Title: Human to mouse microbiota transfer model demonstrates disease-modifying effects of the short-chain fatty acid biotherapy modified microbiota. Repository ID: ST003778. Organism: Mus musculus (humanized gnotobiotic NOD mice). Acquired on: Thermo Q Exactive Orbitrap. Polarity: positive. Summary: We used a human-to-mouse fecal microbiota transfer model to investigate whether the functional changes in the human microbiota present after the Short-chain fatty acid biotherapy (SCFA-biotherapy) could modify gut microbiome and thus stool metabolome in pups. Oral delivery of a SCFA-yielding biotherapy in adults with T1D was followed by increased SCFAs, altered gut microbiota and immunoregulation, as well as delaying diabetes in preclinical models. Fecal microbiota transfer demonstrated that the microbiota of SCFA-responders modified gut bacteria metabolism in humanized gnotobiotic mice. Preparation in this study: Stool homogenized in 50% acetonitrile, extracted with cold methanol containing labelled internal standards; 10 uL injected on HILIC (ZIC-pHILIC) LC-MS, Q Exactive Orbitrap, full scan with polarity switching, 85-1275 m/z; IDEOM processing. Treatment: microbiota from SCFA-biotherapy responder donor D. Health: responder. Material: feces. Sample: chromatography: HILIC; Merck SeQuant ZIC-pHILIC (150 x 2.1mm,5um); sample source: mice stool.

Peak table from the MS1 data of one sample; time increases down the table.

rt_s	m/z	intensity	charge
648	356.146	1.3e6	-
648	306.156	1.3e6	-
648	207.981	1.3e6	-
648	232.082	1.2e6	-
648	208.136	1.1e6	-
648	360.165	4.2e6	-
648	254.138	4.0e6	-
648	196.072	4.0e6	-
648	300.120	3.5e6	-
648	240.087	3.5e6	-
648	327.154	2.9e6	-
648	248.150	2.6e6	-
648	220.108	2.3e6	-
648	298.090	2.1e6	-
648	350.160	1.8e6	-
648	190.098	1.4e6	-
649	244.129	5.3e6	-
649	208.040	3.9e6	-
649	138.043	1.7e6	-
649	208.118	1.2e6	-
649	207.985	1.1e6	-
650	252.025	4.9e6	-
650	292.074	3.4e6	-
650	537.170	2.7e6	-
650	265.119	2.7e6	-
650	349.152	1.9e6	-
650	415.115	1.6e6	-
650	368.147	1.6e6	-
650	381.166	1.3e6	-
650	182.102	1.2e6	-
650	327.132	1.1e6	-
650	206.139	1.1e6	-
651	498.123	4.3e6	-
651	187.058	4.3e6	-
651	559.151	2.1e6	-
651	146.072	2.1e6	-
651	144.045	1.5e6	-
651	147.065	1.5e6	-
651	313.052	1.5e6	-
651	431.214	1.5e6	-
651	408.167	1.2e6	-
651	148.039	1.2e6	-
652	453.235	5.3e6	-
652	272.125	5.1e6	-
652	175.079	3.1e6	-
652	288.143	2.6e6	-
652	234.088	2.2e6	-
652	246.017	1.4e6	-
652	192.124	1.1e6	-
653	214.119	4.0e6	-
653	208.099	3.0e6	-
653	400.180	2.0e6	-
653	159.063	1.4e6	-
653	409.171	1.1e6	-
653	258.145	1.1e6	-
654	227.128	4.9e6	-
654	208.093	2.7e6	-
654	227.064	2.1e6	-
654	208.034	2.0e6	-
654	219.106	1.9e6	-
654	362.156	1.3e6	-
654	361.169	1.2e6	-
655	208.024	3.0e6	-
655	134.060	1.7e6	-
655	373.161	1.6e6	-
655	497.140	1.4e6	-
655	284.161	1.3e6	-
655	558.168	1.2e6	-
656	214.108	2.8e6	-
656	244.155	2.4e6	-
656	536.187	1.5e6	-
656	454.238	1.5e6	-
656	406.171	1.2e6	-
657	225.099	4.9e6	-
657	269.109	4.7e6	-
657	205.082	3.9e6	-
657	324.130	3.0e6	-
657	278.113	2.0e6	-
657	421.159	1.5e6	-
657	312.157	1.4e6	-
657	299.160	1.4e6	-
657	249.109	1.2e6	-
658	301.090	4.8e6	-
658	319.150	3.0e6	-
658	266.089	2.5e6	-
658	305.150	2.5e6	-
658	202.119	2.2e6	-
658	324.111	2.0e6	-
658	384.188	2.0e6	-
658	260.103	1.7e6	-
658	288.121	1.2e6	-
658	196.108	3.6e6	-
658	153.054	1.4e6	-
658	175.072	1.3e6	-
659	375.192	5.0e6	-
659	340.159	1.9e6	-
659	398.168	1.4e6	-
659	285.157	1.1e6	-
659	472.158	1.1e6	-
660	399.176	4.3e6	-
